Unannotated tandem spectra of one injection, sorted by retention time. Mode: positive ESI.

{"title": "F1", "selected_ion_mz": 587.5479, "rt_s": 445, "x": [104.9632,519.2568,520.2592,521.2609,585.5242,587.5479], "abundance": [1,6,3,1,1,100]}

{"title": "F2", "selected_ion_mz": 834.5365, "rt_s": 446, "x": [524.3176,685.4385,766.5476,767.5486,768.5518,796.8028,797.0536], "abundance": [9,4,100,47,15,5,5]}

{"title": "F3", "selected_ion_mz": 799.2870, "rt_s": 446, "x": [767.5326,767.7858,768.2838,782.0383,782.2907,782.5400,782.7898,783.0452,783.2885,783.5427,796.2949,796.5510,796.8001,797.0505,797.3047,797.5518], "abundance": [6,8,7,35,48,55,37,23,12,5,4,43,100,81,57,39]}

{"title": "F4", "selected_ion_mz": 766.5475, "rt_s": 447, "x": [126.0300,138.0315,144.0404,168.0451,186.0562,204.0692,226.0521,284.0988,510.3002,524.3175,525.3209,526.3251,766.5474], "abundance": [2,6,2,2,3,1,3,1,2,28,9,2,100]}

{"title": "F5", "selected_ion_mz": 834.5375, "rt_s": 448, "x": [524.3189,685.4385,766.5479,767.5510,768.5505,782.0386,782.2919,782.5421,793.2957,793.5490,796.5544,796.8013,797.0508,797.3049], "abundance": [10,9,100,46,12,5,5,6,4,5,4,9,6,6]}

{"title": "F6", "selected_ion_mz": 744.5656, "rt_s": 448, "x": [96.0149,126.0289,138.0305,139.0349,144.0410,168.0447,169.0470,186.0568,187.0586,204.0694,205.0737,214.9510,254.9669,685.4435,709.7356,724.2540,724.7458,741.9114], "abundance": [6,39,100,11,21,51,11,59,8,67,9,7,7,8,8,10,7,7]}

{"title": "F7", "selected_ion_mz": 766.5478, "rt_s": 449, "x": [102.0983,126.0291,138.0312,168.0443,186.0574,186.9795,226.0522,510.2985,524.3171,525.3220,526.3290,538.3340,685.4354,724.0011,724.2493,764.5251,766.5480], "abundance": [2,2,4,3,1,2,2,1,29,7,2,2,2,1,2,1,100]}

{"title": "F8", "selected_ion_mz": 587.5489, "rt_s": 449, "x": [64.9437,104.9633,166.9882,172.9580,176.0450,176.9942,184.8713,186.9753,254.9677,519.2580,520.2641,521.2621,585.4869,585.5211,587.5477], "abundance": [1,2,1,1,2,1,1,1,1,11,6,1,1,1,100]}

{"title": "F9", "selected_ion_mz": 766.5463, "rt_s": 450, "x": [102.1002,126.0292,138.0302,144.0410,168.0444,186.0570,204.0743,226.0519,284.0967,510.3010,524.3172,525.3212,526.3264,538.3389,685.4381,686.4410,764.5212,766.5457], "abundance": [1,2,5,2,3,1,1,1,1,2,22,5,2,1,3,1,1,100]}

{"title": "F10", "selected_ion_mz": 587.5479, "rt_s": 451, "x": [104.9655,172.9566,176.0465,519.2589,520.2600,521.2609,585.4355,587.5472], "abundance": [1,1,1,18,6,1,1,100]}

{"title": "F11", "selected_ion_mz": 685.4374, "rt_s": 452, "x": [172.9577,184.8691,186.9757,519.2586,520.2671,647.3595,648.3668,683.4308,685.4370], "abundance": [1,1,1,2,1,4,1,1,100]}

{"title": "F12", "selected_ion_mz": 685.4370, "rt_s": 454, "x": [104.9633,123.0161,172.9582,186.9739,200.9318,214.9498,228.9649,254.9656,519.2559,520.2578,647.3618,648.3684,683.4365,685.4360], "abundance": [1,1,1,1,1,1,1,1,2,1,5,2,1,100]}

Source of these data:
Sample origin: Paenibacillus
Mass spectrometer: impact HD
Medium: Nutrient Broth
Time: 48 h
Material: bacterial culture extract
Data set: Paenibacillus spp with coffee extracts Pilot 1
Repository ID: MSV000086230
